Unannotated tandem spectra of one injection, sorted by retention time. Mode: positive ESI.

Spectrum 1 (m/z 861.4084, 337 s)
strong (>30%): 270.3151 861.4074
medium (5-30%): 155.0701 271.3183
weak (<5%): 103.0758 111.0447 149.0708 173.0807 193.0972 217.1067 219.0763 259.1068 365.1693 433.2058

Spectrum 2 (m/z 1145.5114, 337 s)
strong (>30%): 155.0701 217.1068 219.0761
medium (5-30%): 83.0496 111.0442 156.0734 173.0807 261.1329 389.1799 433.2062 649.3065
weak (<5%): 127.0754 129.0546 199.0963 218.1102 220.0794 263.1022 281.1125 325.1392 435.1745

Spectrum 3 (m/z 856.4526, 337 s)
strong (>30%): 129.0910 155.0701 217.1068
medium (5-30%): 111.0443 156.0735 173.0807 261.1329 345.1903 389.1799 433.2064 434.2098 649.3060
weak (<5%): 83.0497 85.0653 127.0755 129.0547 130.0943 191.1274 218.1102 561.2913 650.3080

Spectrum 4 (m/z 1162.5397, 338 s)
strong (>30%): 155.0701 217.1068 219.0762
medium (5-30%): 83.0497 111.0443 129.0547 156.0735 173.0808 261.1329 389.1801 433.2065 649.3059
weak (<5%): 127.0754 199.0963 218.1101 220.0794 263.1022 281.1128 325.1389 434.2094 435.1745

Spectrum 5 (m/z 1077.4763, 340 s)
strong (>30%): 149.0709 155.0702 217.1069 219.0762 259.1075
medium (5-30%): 83.0497 111.0443 129.0546 156.0757 173.0808 175.0501 175.0870 193.0970 213.1020 231.1127 241.0967 261.1332 303.1335 323.1134 365.1702 433.2063 581.2695
weak (<5%): 89.0601 107.0718 127.0755 199.0963 215.1179 220.0794 255.1337 260.1104 281.1123 347.1591 366.1741 367.1390 389.1811 649.3066

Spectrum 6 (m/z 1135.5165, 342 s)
strong (>30%): 1135.5127
medium (5-30%): 270.3150
weak (<5%): 103.0764 111.0443 155.0722 173.0837 271.3235 285.0139 473.2069 615.2706 685.3220 759.3507 832.3820

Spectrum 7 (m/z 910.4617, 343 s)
strong (>30%): 155.0701 173.0807 217.1069
medium (5-30%): 83.0497 111.0443 129.0546 156.0758 261.1372 389.1805 433.2070 865.4045 866.4058 910.4643
weak (<5%): 103.0769 127.0755 199.0999 218.1136 821.3915

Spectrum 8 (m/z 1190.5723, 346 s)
strong (>30%): 155.0701 217.1069 219.0762
medium (5-30%): 83.0505 111.0442 156.0735 173.0808 261.1330 281.1129 325.1393 389.1800 433.2064 435.1753 649.3056
weak (<5%): 107.0705 127.0755 129.0547 199.0961 218.1107 220.0796 263.1020 434.2097 650.3090 865.4019 1145.5133

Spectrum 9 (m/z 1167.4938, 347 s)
strong (>30%): 1167.4922
weak (<5%): 111.0456 155.0700 156.0757 173.0833 217.1102 219.0797 220.0810 593.7419 975.4511 1123.5182 1124.5350

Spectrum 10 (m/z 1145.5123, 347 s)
strong (>30%): 155.0700 217.1067 219.0760
medium (5-30%): 83.0496 111.0442 156.0734 173.0807 261.1328 325.1387 389.1800 433.2062 649.3055
weak (<5%): 127.0753 129.0545 199.0962 218.1101 220.0794 263.1021 281.1125 435.1743

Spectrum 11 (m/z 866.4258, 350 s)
strong (>30%): 155.0701 173.0807
medium (5-30%): 83.0496 111.0442 129.0546 156.0734 217.1067 389.1800 433.2062 849.4104
weak (<5%): 101.0600 127.0753 174.0841 218.1102 850.4130

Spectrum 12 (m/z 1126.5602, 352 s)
strong (>30%): 155.0701
medium (5-30%): 83.0497 111.0443 156.0735 173.0807 217.1068 389.1801 433.2065 1081.5060
weak (<5%): 127.0754 129.0547 261.1329

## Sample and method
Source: Homo sapiens
MS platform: Q Exactive
Study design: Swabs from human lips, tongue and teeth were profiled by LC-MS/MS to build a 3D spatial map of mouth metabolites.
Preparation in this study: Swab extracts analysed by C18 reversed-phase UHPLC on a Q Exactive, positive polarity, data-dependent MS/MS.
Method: C18 RP-UHPLC, Q Exactive, positive mode
Material: mouth swab
Title: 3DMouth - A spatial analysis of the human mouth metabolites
